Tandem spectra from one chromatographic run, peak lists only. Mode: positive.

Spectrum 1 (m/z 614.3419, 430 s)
strong (>30%): 487.2800 546.3527 104.0996
medium (5-30%): 488.2822 341.3032 547.3577 146.9757 465.2332
weak (<5%): 489.2841 342.3134 134.9983 86.0853

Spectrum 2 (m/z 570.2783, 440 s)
strong (>30%): 465.2359 483.2459
medium (5-30%): 484.2499 466.2407 184.0694 570.2768 124.9308 513.2939 467.2436 104.0996
weak (<5%): 485.2519 142.9427 146.9771

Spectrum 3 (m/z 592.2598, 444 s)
strong (>30%): 505.2262 592.2610
medium (5-30%): 465.2335 506.2320 198.9711 238.9662 164.9280 220.9548 233.9514 483.2432 104.1000
weak (<5%): 184.0676 535.2763 146.9750 466.2329 507.2410 176.9903 200.9479 131.9959

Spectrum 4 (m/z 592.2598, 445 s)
strong (>30%): 505.2283 592.2570 506.2314
medium (5-30%): 465.2347 198.9725 220.9529 466.2420 164.9226 238.9627 184.0719 590.3852 529.2467 221.9594 104.0996 535.2744

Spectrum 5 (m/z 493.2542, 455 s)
strong (>30%): 425.2641 184.0692 426.2663
medium (5-30%): 339.2887 124.9930 104.0994 373.2098

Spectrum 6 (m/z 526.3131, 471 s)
strong (>30%): 341.3047 184.0693
medium (5-30%): 342.3099 155.0051 354.2985 173.0173 104.0986 98.9762 524.3677 185.0721 88.0296 124.9928
weak (<5%): 267.2644 166.0585 339.2889 106.0408 95.0785 343.3114 86.0863 109.0924 81.0596 123.1110 506.3574

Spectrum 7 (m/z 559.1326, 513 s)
strong (>30%): 559.1317
medium (5-30%): 198.9688 465.2328 557.2875 486.4296 123.1092 223.0687 184.8841 466.2360 287.0058
weak (<5%): 488.4606 377.2391

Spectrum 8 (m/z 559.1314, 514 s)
strong (>30%): 559.1310
medium (5-30%): 198.9717 465.2400 557.2820
weak (<5%): 486.4245 184.8845 123.1107 216.9224

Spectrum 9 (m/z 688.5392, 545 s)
strong (>30%): 264.2670
medium (5-30%): 490.4627 265.2710 252.2683 184.0707 508.4742 686.4435 491.4670 509.4749 685.4413 670.5185 685.3907 478.4656 492.4859
weak (<5%): 266.2758 282.2753 216.9195 226.9507 508.4247 181.0808 244.2225

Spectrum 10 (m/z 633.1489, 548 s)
strong (>30%): 633.1476
weak (<5%): 226.9467 184.8844 294.8600 264.2642 492.4802

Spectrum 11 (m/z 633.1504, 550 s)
strong (>30%): 633.1498
weak (<5%): 184.8871 226.9455 631.4760 346.7848 284.8098

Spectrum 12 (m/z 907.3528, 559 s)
strong (>30%): 907.3508
medium (5-30%): 738.5484 226.9490 200.9493
weak (<5%): 683.3885 216.9203

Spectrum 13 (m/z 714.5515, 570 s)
strong (>30%): 264.2669 516.4769
medium (5-30%): 252.2659 265.2701 534.4874 282.2773 517.4830 290.2809 518.4892 504.4769 535.4965 697.5446 270.2397 253.2679 696.5366
weak (<5%): 266.2741 536.4902 538.5205 505.4821 278.2820 346.7883 247.2398 519.4933 310.8362 200.9485 283.2784 184.8851 284.8172

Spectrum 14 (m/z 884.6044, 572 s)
strong (>30%): 884.6061
weak (<5%): 575.2604 184.8834 365.1066 284.8174

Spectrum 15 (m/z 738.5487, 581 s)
strong (>30%): 738.5494
weak (<5%): 736.5316 576.4955 200.9486 484.3234 184.8845 226.9479 158.9597

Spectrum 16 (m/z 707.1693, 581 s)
strong (>30%): 707.1693
medium (5-30%): 200.9498 184.8852
weak (<5%): 226.9478 158.9585 336.9262 252.8727

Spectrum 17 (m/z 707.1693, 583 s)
strong (>30%): 707.1673
medium (5-30%): 200.9496 336.9286
weak (<5%): 284.8141 342.7691 361.0289

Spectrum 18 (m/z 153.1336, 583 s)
strong (>30%): 153.1334
medium (5-30%): 111.0858 96.0727 125.0990 98.0771

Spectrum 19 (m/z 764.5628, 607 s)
strong (>30%): 764.5649
medium (5-30%): 226.9486 158.9583
weak (<5%): 761.5837 200.9555 184.8845 252.8709

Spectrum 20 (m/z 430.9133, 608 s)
strong (>30%): 165.0861 158.9594 90.9674 184.8857
medium (5-30%): 429.3329 226.9482 429.3731 163.1079 191.1014 149.0911 201.1243 205.1168 219.1324 166.0902 233.1521 175.1090 189.1215 135.0748 177.0833 107.0776
weak (<5%): 215.1369 387.3263 289.2111

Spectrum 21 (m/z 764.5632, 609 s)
strong (>30%): 764.5646
medium (5-30%): 226.9483 158.9590 200.9483
weak (<5%): 761.5660 216.9203 362.9266 762.5594 90.9686 294.9391 353.7962 176.0636

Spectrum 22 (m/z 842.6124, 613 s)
strong (>30%): 842.6132
medium (5-30%): 839.4910 226.9483 200.9496 840.4926 336.9247 158.9597
weak (<5%): 216.9200 404.9161 583.2516 481.2297 660.5957 617.5087 472.9111 479.2199 615.4991 584.2549 310.9229

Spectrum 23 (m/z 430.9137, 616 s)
strong (>30%): 165.0859
medium (5-30%): 90.9671 158.9587 226.9491 191.1026 177.0855 429.3707 205.1179 163.1074 149.0892 166.0898 184.8856 201.1238 137.0915 219.1349 187.1087 175.1070
weak (<5%): 233.1503 215.1408 159.1122 275.1955 177.1233 179.0964 135.0734 289.2149 95.0769 176.0797 204.1065

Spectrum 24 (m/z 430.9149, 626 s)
strong (>30%): 158.9591 90.9679 226.9493
medium (5-30%): 165.0852 184.8863 149.0898 191.1028 205.1169 177.0856 252.8711 137.0888
weak (<5%): 429.3139

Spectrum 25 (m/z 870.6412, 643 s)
strong (>30%): 870.6437 226.9481
medium (5-30%): 362.9265 158.9586 430.9126 200.9483 868.6197 294.9392 216.9202
weak (<5%): 227.9519 394.8853 218.9203 867.5150 594.2742 464.8629 737.5189

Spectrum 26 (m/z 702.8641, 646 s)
strong (>30%): 226.9483 158.9598
medium (5-30%): 362.9267 200.9501 294.9356 90.9677 430.9099
weak (<5%): 336.9220 227.9504 184.8887

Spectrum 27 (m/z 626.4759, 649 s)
strong (>30%): 558.4858 559.4897
medium (5-30%): 623.0343 560.4939 624.0364
weak (<5%): 226.9481 541.0131

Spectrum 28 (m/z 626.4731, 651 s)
strong (>30%): 558.4873 623.0298 559.4915
medium (5-30%): 624.0286 560.4917 158.9590
weak (<5%): 541.0086 226.9509 415.9645 558.4339 216.9200 476.9983

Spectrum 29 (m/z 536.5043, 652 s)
strong (>30%): 264.2667
medium (5-30%): 265.2682 282.2762 252.2663
weak (<5%): 283.2796 266.2711 290.2837 177.1597 253.2663

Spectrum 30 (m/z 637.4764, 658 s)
strong (>30%): 226.9485 158.9584
medium (5-30%): 637.4789 200.9486 362.9218 635.1447 90.9677
weak (<5%): 227.9542 216.9138

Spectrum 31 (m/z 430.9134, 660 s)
strong (>30%): 158.9583 90.9674 226.9486
weak (<5%): 159.9625 184.8835 252.8719 429.2689 165.0865

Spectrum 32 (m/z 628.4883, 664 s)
strong (>30%): 560.5012 561.5059
medium (5-30%): 226.9489 158.9593 562.5079
weak (<5%): 90.9683 200.9494 216.9181

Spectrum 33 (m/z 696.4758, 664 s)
strong (>30%): 560.5009 561.5063 226.9485
medium (5-30%): 158.9581 216.9184 200.9490 90.9675 218.9163 562.5078
weak (<5%): 294.9415

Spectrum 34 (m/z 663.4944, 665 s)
strong (>30%): 598.5185 226.9483 663.4949 158.9583 599.5231
medium (5-30%): 90.9670 300.2894
weak (<5%): 227.9495 200.9516 600.5270 320.8631 661.5653

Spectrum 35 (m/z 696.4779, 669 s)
strong (>30%): 560.5032 226.9487 561.4995
medium (5-30%): 158.9591 218.9155 562.5072 200.9513 216.9211 227.9505 645.3687 90.9667
weak (<5%): 625.4845 422.8896 693.5424 693.4627

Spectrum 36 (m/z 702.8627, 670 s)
strong (>30%): 226.9487
medium (5-30%): 158.9591 362.9262 90.9674 430.9145
weak (<5%): 227.9511 200.9477 294.9386 645.3641

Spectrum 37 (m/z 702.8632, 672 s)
strong (>30%): 226.9486
medium (5-30%): 158.9585 362.9254 90.9681 294.9371
weak (<5%): 227.9534 430.9110 228.9547

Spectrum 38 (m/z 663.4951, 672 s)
strong (>30%): 598.5176 663.4959 226.9484 158.9585
medium (5-30%): 599.5197 90.9679 313.2748
weak (<5%): 407.2529 362.9206 351.2339 600.5131 661.5016 200.9501 352.2347 324.8973 181.0789 314.2738 311.2950

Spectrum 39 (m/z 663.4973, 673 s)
strong (>30%): 598.5174 663.4963 226.9482 158.9596 599.5195
medium (5-30%): 90.9681
weak (<5%): 362.9271 351.2249 313.2689 600.5233 252.8784 407.2494 200.9483 256.9107 132.9812 85.0901 80.9401

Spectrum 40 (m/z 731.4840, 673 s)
strong (>30%): 663.4950 226.9477 664.4974 598.5154
medium (5-30%): 665.5042 158.9589 599.5191 351.2281
weak (<5%): 362.9247 90.9671 666.5085 200.9477 313.2735 294.9344 600.5210

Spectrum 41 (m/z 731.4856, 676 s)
strong (>30%): 226.9490 663.4966 664.4960 158.9583
medium (5-30%): 665.5033 362.9266 598.5126 90.9679 430.9124 351.2268 313.2714
weak (<5%): 407.2532 599.5240 687.4517 200.9517 228.9510 320.8648 216.9216 227.9535 666.5136

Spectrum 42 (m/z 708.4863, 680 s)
strong (>30%): 639.4958 200.9486 640.4974
medium (5-30%): 641.5014 226.9481 336.9247
weak (<5%): 240.9637 90.9674 572.5045 216.9192 573.5118 162.9916

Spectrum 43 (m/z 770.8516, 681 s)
strong (>30%): 226.9487
medium (5-30%): 362.9248 158.9594 430.9134 294.9362
weak (<5%): 227.9501 200.9487 639.4941 90.9667 498.9044

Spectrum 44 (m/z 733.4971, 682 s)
strong (>30%): 226.9483 665.5130 666.5159
medium (5-30%): 158.9590 362.9245 667.5215 90.9671
weak (<5%): 663.4936 430.9124 294.9384 227.9531 664.5026

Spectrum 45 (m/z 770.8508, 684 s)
strong (>30%): 226.9490
medium (5-30%): 158.9600 362.9256 430.9151 639.4946 294.9385 227.9505
weak (<5%): 90.9685 200.9496

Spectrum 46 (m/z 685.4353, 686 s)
strong (>30%): 685.4357
weak (<5%): 226.9494

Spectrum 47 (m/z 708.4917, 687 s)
strong (>30%): 639.4955 640.4978
medium (5-30%): 495.2697 551.3284 641.5012 607.3917 663.4536 664.4520 552.3328 200.9487
weak (<5%): 608.3945 226.9460 383.2577 496.2729 439.1982 642.5018

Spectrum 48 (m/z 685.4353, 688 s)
strong (>30%): 685.4357

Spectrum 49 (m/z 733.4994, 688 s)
strong (>30%): 665.5120 666.5136 226.9482
medium (5-30%): 158.9591 667.5180 362.9278
weak (<5%): 664.5590 90.9677 227.9515 339.2908

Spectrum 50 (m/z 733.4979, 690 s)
strong (>30%): 665.5114 226.9485 666.5155
medium (5-30%): 158.9595 667.5163 362.9246 664.5669
weak (<5%): 90.9675 294.9365 227.9507 689.4456

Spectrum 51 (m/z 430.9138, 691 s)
strong (>30%): 158.9588 90.9673 226.9481
weak (<5%): 429.3176 162.0419 161.0145 159.9639

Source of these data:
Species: Kyphosus vaigiensis
MS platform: maXis
Preparation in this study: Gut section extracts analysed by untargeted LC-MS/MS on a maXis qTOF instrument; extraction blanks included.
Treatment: Gracilaria diet
Setting: farmed
Material: pyloric caeca
Data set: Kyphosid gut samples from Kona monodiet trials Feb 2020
